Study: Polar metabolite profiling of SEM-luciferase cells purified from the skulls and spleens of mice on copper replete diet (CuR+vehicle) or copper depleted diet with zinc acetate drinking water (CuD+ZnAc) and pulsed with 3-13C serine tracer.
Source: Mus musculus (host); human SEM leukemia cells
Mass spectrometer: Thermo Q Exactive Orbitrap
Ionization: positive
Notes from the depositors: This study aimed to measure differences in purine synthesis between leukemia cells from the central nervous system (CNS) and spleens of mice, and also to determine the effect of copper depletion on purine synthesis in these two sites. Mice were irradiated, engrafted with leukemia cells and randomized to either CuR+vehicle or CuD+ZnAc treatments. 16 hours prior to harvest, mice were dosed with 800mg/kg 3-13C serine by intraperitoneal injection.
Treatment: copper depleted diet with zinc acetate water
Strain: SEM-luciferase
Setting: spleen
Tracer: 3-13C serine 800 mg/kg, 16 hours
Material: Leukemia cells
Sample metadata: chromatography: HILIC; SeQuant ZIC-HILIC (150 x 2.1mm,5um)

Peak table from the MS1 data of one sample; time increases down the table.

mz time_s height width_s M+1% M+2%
182.044 549 9.9e4 9 - -
410.352 550 5.2e5 206 - -
209.152 550 2.1e5 143 - -
426.346 550 1.9e5 195 - -
379.088 550 1.8e5 15 - -
273.008 550 1.8e5 18 - -
187.180 550 1.1e5 10 - -
186.148 550 1.1e5 10 - -
329.034 551 3.2e5 31 - -
273.991 551 3.0e5 20 - -
231.065 551 2.2e5 28 - -
723.480 551 1.8e5 146 - -
309.029 551 1.8e5 18 - -
290.019 551 1.5e5 16 - -
514.088 551 1.4e5 59 - -
533.354 551 1.4e5 29 - -
112.075 551 1.2e5 21 - -
208.059 551 8.6e4 7 - -
708.482 553 2.4e5 23 57 -
389.052 553 1.9e5 60 - -
134.117 553 1.7e5 50 - -
380.080 553 1.7e5 9 - -
426.101 553 1.4e5 39 - -
163.132 553 1.4e5 39 - -
788.583 553 1.2e5 15 - -
736.510 553 1.1e5 18 - -
132.076 553 1.1e5 8 - -
442.093 554 2.1e5 35 - -
369.020 554 1.5e5 16 - -
152.034 554 1.3e5 14 - -
489.332 554 1.2e5 27 - -
361.001 554 1.2e5 10 - -
324.203 554 1.2e5 13 - -
256.169 554 1.2e5 25 - -
267.076 554 1.0e5 7 - -
326.994 554 9.7e4 16 - -
371.978 555 5.2e5 13 - -
433.070 555 4.1e5 31 - -
489.085 555 2.6e5 13 - -
428.115 555 2.6e5 21 - -
270.095 555 2.5e5 208 - -
157.060 555 1.5e5 28 - -
208.168 555 1.5e5 139 - -
198.075 555 1.3e5 67 - -
162.112 555 1.3e5 46 - -
236.994 556 3.5e5 40 - -
187.071 556 3.4e5 10 - -
205.080 556 2.7e5 16 - -
135.101 556 1.5e5 40 - -
370.149 556 1.4e5 31 - -
353.308 556 1.4e5 75 - -
350.289 556 1.2e5 10 - -
370.313 556 1.1e5 6 - -
256.221 556 9.9e4 8 - -
206.064 557 3.8e5 50 - -
379.008 557 2.4e5 20 - -
445.072 557 1.8e5 25 - -
470.977 557 1.3e5 31 - -
386.143 557 9.9e4 6 - -
178.070 558 4.4e5 67 - -
477.056 558 3.0e5 50 - -
415.062 558 2.5e5 17 - -
128.034 558 2.4e5 29 - -
231.057 558 1.8e5 15 - -
212.053 558 1.6e5 55 - -
399.012 558 1.5e5 23 - -
248.070 558 1.5e5 30 - -
230.171 558 1.3e5 8 - -
524.072 558 1.3e5 35 - -
109.101 558 1.1e5 20 - -
236.091 558 1.1e5 16 - -
447.049 560 2.7e5 29 - -
417.022 560 2.7e5 21 - -
129.065 560 2.5e5 38 - -
325.029 560 2.3e5 13 - -
400.284 560 2.2e5 116 - -
71.939 560 2.1e5 77 - -
370.981 560 1.8e5 9 - -
760.553 560 1.7e5 42 - -
352.994 560 1.6e5 8 - -
336.048 560 1.5e5 17 - -
461.181 560 1.3e5 10 - -
368.099 560 1.1e5 13 - -
366.281 560 1.1e5 13 - -
124.039 560 1.0e5 15 - -
232.038 561 2.9e5 55 - -
156.987 561 2.4e5 35 - -
113.023 561 2.0e5 29 - -
310.099 561 1.8e5 89 - -
442.338 561 1.7e5 86 - -
212.041 561 1.7e5 10 - -
473.236 561 1.4e5 86 - -
412.067 561 1.4e5 17 - -
299.026 561 1.1e5 7 - -
844.408 562 3.2e5 44 - -
191.066 562 2.3e5 28 - -
449.993 562 2.3e5 15 - -
360.133 562 2.0e5 51 - -
276.062 562 1.8e5 28 - -
116.058 562 1.6e5 20 - -
347.081 562 1.6e5 12 - -
641.999 562 1.5e5 10 - -
226.068 562 1.5e5 92 - -
403.096 562 1.4e5 31 - -
245.107 562 1.4e5 16 - -
202.070 562 1.3e5 7 - -
451.024 563 3.3e5 21 - -
386.073 563 2.4e5 22 - -
427.063 563 2.3e5 29 - -
314.096 563 2.0e5 39 - -
429.062 563 1.9e5 24 - -
118.049 563 1.3e5 29 - -
267.076 563 1.2e5 49 - -
324.079 564 4.7e5 28 - -
235.052 564 3.7e5 30 - -
233.072 564 2.2e5 37 - -
345.026 564 2.1e5 38 - -
425.031 564 2.1e5 14 - -
256.024 564 2.1e5 25 - -
215.014 564 2.0e5 20 - -
245.188 564 1.7e5 116 - -
243.044 564 1.6e5 51 - -
142.049 564 1.5e5 52 - -
132.029 564 1.5e5 15 - -
277.046 564 1.5e5 13 - -
249.054 564 1.4e5 13 - -
614.450 564 1.4e5 96 - -
264.064 564 1.4e5 15 - -
172.096 564 1.4e5 14 - -
142.086 564 1.3e5 15 - -
328.096 564 1.2e5 175 - -
174.127 564 1.2e5 13 - -
182.044 564 1.2e5 9 - -
219.054 565 1.4e5 70 - -
220.078 565 1.2e5 9 - -
305.086 565 1.0e5 10 - -
125.075 565 1.0e5 7 - -
317.034 566 1.7e5 36 - -
431.054 566 1.2e5 34 - -
146.044 568 5.2e5 25 - -
204.085 568 4.7e5 16 - -
129.018 568 4.4e5 24 - -
138.054 568 4.1e5 15 - -
156.028 568 4.1e5 18 - -
381.024 568 3.6e5 24 - -
159.157 568 3.4e5 122 - -
215.064 568 2.8e5 21 - -
144.986 568 2.6e5 35 - -
253.061 568 2.5e5 31 - -
182.080 568 2.4e5 59 - -
186.075 568 2.4e5 27 - -
196.060 568 2.3e5 112 - -
271.037 568 2.1e5 28 - -
373.056 568 2.0e5 76 - -
391.029 568 2.0e5 25 - -
630.037 568 1.8e5 14 - -
279.061 568 1.8e5 46 - -
164.055 568 1.7e5 25 - -
189.086 568 1.7e5 37 - -
208.043 568 1.5e5 16 - -
228.068 568 1.5e5 9 - -
159.028 568 1.5e5 16 - -
270.975 568 1.4e5 8 - -
237.031 568 1.4e5 9 - -
194.084 568 1.4e5 21 - -
225.077 568 1.3e5 12 - -
186.148 568 1.3e5 15 - -
248.995 568 1.3e5 9 - -
193.001 568 1.3e5 8 - -
158.117 568 1.2e5 7 - -
176.091 568 1.1e5 14 - -
433.014 569 4.1e5 20 - -
260.069 569 3.4e5 23 - -
348.054 569 3.2e5 21 - -
422.994 569 2.7e5 20 - -
385.042 569 2.6e5 13 - -
304.055 569 2.5e5 22 - -
405.079 569 1.8e5 28 - -
490.110 569 1.7e5 10 - -
444.109 569 1.3e5 52 - -
143.045 569 1.3e5 64 - -
234.093 569 1.2e5 30 - -
216.083 569 1.0e5 9 - -
365.063 570 5.3e5 12 - -
424.066 570 5.0e5 16 - -
303.071 570 3.2e5 23 - -
406.037 570 2.8e5 18 - -
339.087 570 2.6e5 16 - -
203.066 570 2.3e5 30 - -
164.102 570 2.1e5 18 - -
126.102 570 2.0e5 60 - -
462.028 570 1.9e5 9 - -
430.094 570 1.8e5 14 - -
368.064 570 1.8e5 18 - -
166.090 570 1.8e5 10 - -
242.061 570 1.8e5 34 - -
319.063 570 1.7e5 30 - -
239.062 570 1.6e5 17 - -
344.042 570 1.4e5 15 - -
306.070 570 1.3e5 18 - -
